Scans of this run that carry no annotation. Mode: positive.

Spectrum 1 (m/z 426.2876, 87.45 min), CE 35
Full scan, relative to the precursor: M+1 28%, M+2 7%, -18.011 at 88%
strong (>30%): 408.048
medium (5-30%): 132.958 247.229 280.204 280.987 284.179 332.358 333.729 339.010 366.284 374.709 377.467 379.703 382.070 391.070 395.022 409.177
weak (<5%): 134.962 137.014 152.874 295.201 298.277 365.322

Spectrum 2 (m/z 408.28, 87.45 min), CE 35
strong (>30%): 278.259 341.193 366.287 372.799 390.093 390.917
medium (5-30%): 146.971 151.902 158.849 185.014 186.969 197.049 244.198 311.166 323.336 327.277 333.928 348.122 353.000 359.028 367.033
weak (<5%): 342.386

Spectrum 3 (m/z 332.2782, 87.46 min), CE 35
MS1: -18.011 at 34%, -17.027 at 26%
strong (>30%): 297.171 301.064 314.258
medium (5-30%): 123.067 131.003 136.137 142.926 149.166 151.001 157.074 195.186 219.055 223.044 237.062 261.201 264.926 268.977 272.114 279.198 283.350 290.762 302.315 304.065 305.361 315.229
weak (<5%): 154.875

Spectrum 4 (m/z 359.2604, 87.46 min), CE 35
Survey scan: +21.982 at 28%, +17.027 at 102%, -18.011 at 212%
strong (>30%): 341.278
medium (5-30%): 251.244 265.153

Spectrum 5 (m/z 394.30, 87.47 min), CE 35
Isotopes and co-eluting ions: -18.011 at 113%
strong (>30%): 219.199 272.124 316.938 341.396 344.779 348.202 376.464
medium (5-30%): 126.063 132.902 140.967 155.071 214.030 229.064 237.183 278.033 285.092 349.711 362.921 377.397

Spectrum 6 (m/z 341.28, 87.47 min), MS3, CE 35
strong (>30%): 233.147 251.319 323.254
medium (5-30%): 107.005 135.006 145.091 149.257 158.986 163.445 173.049 177.207 215.181 229.228 235.121 241.179 247.221 257.400
weak (<5%): 109.019 191.269 214.256 244.849

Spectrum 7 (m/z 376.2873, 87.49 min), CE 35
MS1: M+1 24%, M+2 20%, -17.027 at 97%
strong (>30%): 341.404
medium (5-30%): 322.783 327.183 331.032 334.874 345.051 358.234 359.138 367.280
weak (<5%): 226.071 255.081

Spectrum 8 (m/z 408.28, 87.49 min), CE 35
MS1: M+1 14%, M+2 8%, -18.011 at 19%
strong (>30%): 391.140
medium (5-30%): 160.951 184.944 230.837 241.063 247.010 288.955 341.059 342.769 343.369 349.173 358.883 362.109 365.849 372.807 389.873

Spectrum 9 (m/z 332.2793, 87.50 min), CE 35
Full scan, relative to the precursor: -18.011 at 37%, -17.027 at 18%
strong (>30%): 314.123 314.943
medium (5-30%): 122.971 139.028 150.951 153.185 163.095 169.061 187.174 191.119 213.247 221.170 230.166 232.991 240.815 245.281 253.065 255.068 261.321 269.333 270.335 283.082 284.783 296.265 296.972 301.112 323.181
weak (<5%): 141.015 147.194 197.202 312.240

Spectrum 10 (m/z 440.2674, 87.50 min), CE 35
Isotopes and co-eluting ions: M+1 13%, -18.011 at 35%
strong (>30%): 390.880 404.364 422.255
medium (5-30%): 162.941 170.013 196.949 207.009 211.200 219.209 227.017 255.190 263.282 281.315 321.167 331.220 346.393 349.373 353.336 357.170 365.891 385.966 387.056 394.327 399.368 405.161 408.365 409.447 419.279 420.077 421.370
weak (<5%): 169.030 261.089 298.363 387.706 406.413

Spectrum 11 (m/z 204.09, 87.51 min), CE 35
strong (>30%): 113.970 125.927 143.906 167.951 186.013
medium (5-30%): 95.925 96.961 137.958 145.054 149.995 156.032 161.980
weak (<5%): 126.918

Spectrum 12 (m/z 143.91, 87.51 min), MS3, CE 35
strong (>30%): 125.957

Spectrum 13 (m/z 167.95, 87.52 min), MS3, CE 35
strong (>30%): 109.985 125.969 150.011
medium (5-30%): 122.056

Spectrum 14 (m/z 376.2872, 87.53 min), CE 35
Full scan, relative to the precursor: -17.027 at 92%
strong (>30%): 341.269
medium (5-30%): 139.078 225.148 253.130 255.276 273.128 281.311 293.252 332.983 334.857 358.432 359.084
weak (<5%): 185.199 282.319

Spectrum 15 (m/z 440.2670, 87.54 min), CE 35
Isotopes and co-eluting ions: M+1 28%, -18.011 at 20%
strong (>30%): 422.201 423.317
medium (5-30%): 135.008 151.104 163.153 181.086 200.814 207.246 217.040 245.017 246.148 261.169 279.204 281.188 285.170 341.361 342.344 350.207 353.405 365.836 370.427 371.250 383.797 387.429 391.078 394.326 398.388 404.197 404.982 413.217 421.090
weak (<5%): 170.879 231.046

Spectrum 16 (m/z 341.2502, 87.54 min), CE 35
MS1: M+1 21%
strong (>30%): 325.218
medium (5-30%): 307.314
weak (<5%): 248.890

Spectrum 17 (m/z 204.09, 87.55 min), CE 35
strong (>30%): 113.971 125.911 143.952 168.023 186.030
medium (5-30%): 95.966 126.937 138.020 144.966 149.973 156.024

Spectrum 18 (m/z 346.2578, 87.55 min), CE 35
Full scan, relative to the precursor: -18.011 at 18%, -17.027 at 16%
strong (>30%): 168.905 279.139 310.239 311.212 328.242 329.058
medium (5-30%): 123.057 155.050 163.129 167.120 179.129 183.150 191.116 201.174 213.273 217.072 223.217 225.140 227.212 232.183 236.940 251.157 261.202 275.196 297.100 304.789 309.258 314.973 318.913
weak (<5%): 152.942 158.856 165.133 315.982

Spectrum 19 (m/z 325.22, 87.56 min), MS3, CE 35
strong (>30%): 307.362
medium (5-30%): 98.952 116.641 130.873 143.003 165.178 166.923 169.046 170.971 184.880 195.211 197.091 203.109 241.139 245.112 247.123 249.231 308.104

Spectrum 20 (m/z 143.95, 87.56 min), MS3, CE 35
strong (>30%): 126.039

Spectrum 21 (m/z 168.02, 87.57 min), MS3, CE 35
strong (>30%): 109.972 125.925 138.004 149.917
medium (5-30%): 108.050 108.985 121.994 127.005 140.115

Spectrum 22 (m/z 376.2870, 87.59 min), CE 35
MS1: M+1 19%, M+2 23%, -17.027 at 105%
strong (>30%): 341.291 358.144 359.233
medium (5-30%): 155.184 207.241 302.005 327.271 335.293
weak (<5%): 164.810 183.058 199.198

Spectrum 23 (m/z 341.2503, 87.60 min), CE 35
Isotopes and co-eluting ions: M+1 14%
strong (>30%): 325.332
medium (5-30%): 160.095 253.208 259.088 291.264 307.317

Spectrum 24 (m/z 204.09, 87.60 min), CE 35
strong (>30%): 113.888 125.912 143.953 167.923 186.039
medium (5-30%): 95.932 137.973 149.995 156.037
weak (<5%): 144.939

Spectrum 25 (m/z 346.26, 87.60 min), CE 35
strong (>30%): 251.298 279.175 314.826 327.870 328.923
medium (5-30%): 149.150 155.076 159.185 170.168 182.905 187.008 197.139 198.938 202.089 206.104 213.271 219.163 225.282 227.144 231.043 235.273 243.020 249.102 263.085 265.065 269.206 286.014 293.353 297.126 309.265 310.122 310.739
weak (<5%): 189.238 298.138

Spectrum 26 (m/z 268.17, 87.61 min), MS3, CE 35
strong (>30%): 212.159
medium (5-30%): 252.203

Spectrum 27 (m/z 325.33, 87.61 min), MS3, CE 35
strong (>30%): 307.264
medium (5-30%): 149.804 157.007 171.081 215.398 246.616 247.225 297.288
weak (<5%): 147.080 257.292

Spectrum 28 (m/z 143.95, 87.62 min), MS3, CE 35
strong (>30%): 125.931
medium (5-30%): 78.878
weak (<5%): 98.068

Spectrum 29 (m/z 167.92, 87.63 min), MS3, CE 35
strong (>30%): 110.045 125.940 149.981
medium (5-30%): 108.095 108.969 122.068 127.061 137.982
weak (<5%): 123.957 139.818

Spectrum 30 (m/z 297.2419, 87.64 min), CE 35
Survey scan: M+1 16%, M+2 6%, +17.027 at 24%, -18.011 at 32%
strong (>30%): 279.216
medium (5-30%): 197.167 239.096 243.085
weak (<5%): 225.084 261.115

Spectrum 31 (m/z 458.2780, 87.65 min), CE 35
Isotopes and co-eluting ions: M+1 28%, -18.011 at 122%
strong (>30%): 344.114 367.237 409.264 412.279 414.235 422.214 423.283 439.452 440.201 441.290 448.945 450.252
medium (5-30%): 161.118 169.125 175.202 197.108 203.041 207.180 261.303 263.244 264.918 283.033 293.115 351.343 367.947 369.705 370.680 372.427 377.273 379.093 381.048 383.308 391.273 404.238 412.956 426.505

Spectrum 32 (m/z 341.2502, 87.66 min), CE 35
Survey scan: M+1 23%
strong (>30%): 325.253
medium (5-30%): 301.290
weak (<5%): 247.277 307.248

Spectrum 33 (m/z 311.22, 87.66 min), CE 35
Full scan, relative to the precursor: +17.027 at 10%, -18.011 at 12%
strong (>30%): 293.230
weak (<5%): 166.976 197.198 275.074

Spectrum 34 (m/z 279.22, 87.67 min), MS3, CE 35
strong (>30%): 121.097 237.463 243.293 261.229
medium (5-30%): 81.111 83.138 95.151 109.034 123.183 131.121 133.200 135.085 147.153 149.007 150.837 153.136 155.375 161.082 169.002 173.148 175.110 183.163 187.383 189.226 191.127 195.316 197.086 203.089 211.107 221.207 232.984 234.750
weak (<5%): 117.161

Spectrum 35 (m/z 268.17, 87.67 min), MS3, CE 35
strong (>30%): 212.095
medium (5-30%): 252.185

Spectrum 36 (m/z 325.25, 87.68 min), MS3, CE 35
strong (>30%): 247.361 307.144
medium (5-30%): 120.960 125.120 131.061 225.372 289.452
weak (<5%): 249.279

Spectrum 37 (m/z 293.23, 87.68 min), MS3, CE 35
strong (>30%): 275.225
medium (5-30%): 124.933 137.060 151.124 163.209 177.036 178.902 205.160 207.305 223.158 233.238 238.478 239.640 251.232 257.369 265.407
weak (<5%): 112.821 127.104 235.299

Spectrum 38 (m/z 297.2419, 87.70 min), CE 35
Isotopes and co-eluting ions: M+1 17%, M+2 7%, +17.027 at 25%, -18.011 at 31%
strong (>30%): 279.232
medium (5-30%): 239.113 243.301
weak (<5%): 197.142

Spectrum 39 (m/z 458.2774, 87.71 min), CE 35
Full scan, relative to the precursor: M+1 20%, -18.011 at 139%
strong (>30%): 440.108 441.138
medium (5-30%): 143.006 175.000 239.065 285.227 286.113 301.188 325.938 337.917 351.191 360.655 371.272 372.854 409.154 413.366 417.087 418.102 423.174
weak (<5%): 355.132

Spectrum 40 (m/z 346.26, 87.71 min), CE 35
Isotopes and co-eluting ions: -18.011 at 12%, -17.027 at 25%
strong (>30%): 195.130 275.153 279.324 293.246 297.168 327.293 328.352 329.164
medium (5-30%): 105.132 137.054 138.973 148.976 183.196 196.998 199.159 208.774 211.137 223.250 227.231 238.833 245.975 251.000 257.094 286.268 310.370 311.034 314.924
weak (<5%): 133.168

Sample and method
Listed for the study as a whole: food metagenome, blank sample
MS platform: LTQ-FT (Thermo Fisher Scientific)
Run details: organism: food metagenome; food: Lactic acid bacteria beverages
Study: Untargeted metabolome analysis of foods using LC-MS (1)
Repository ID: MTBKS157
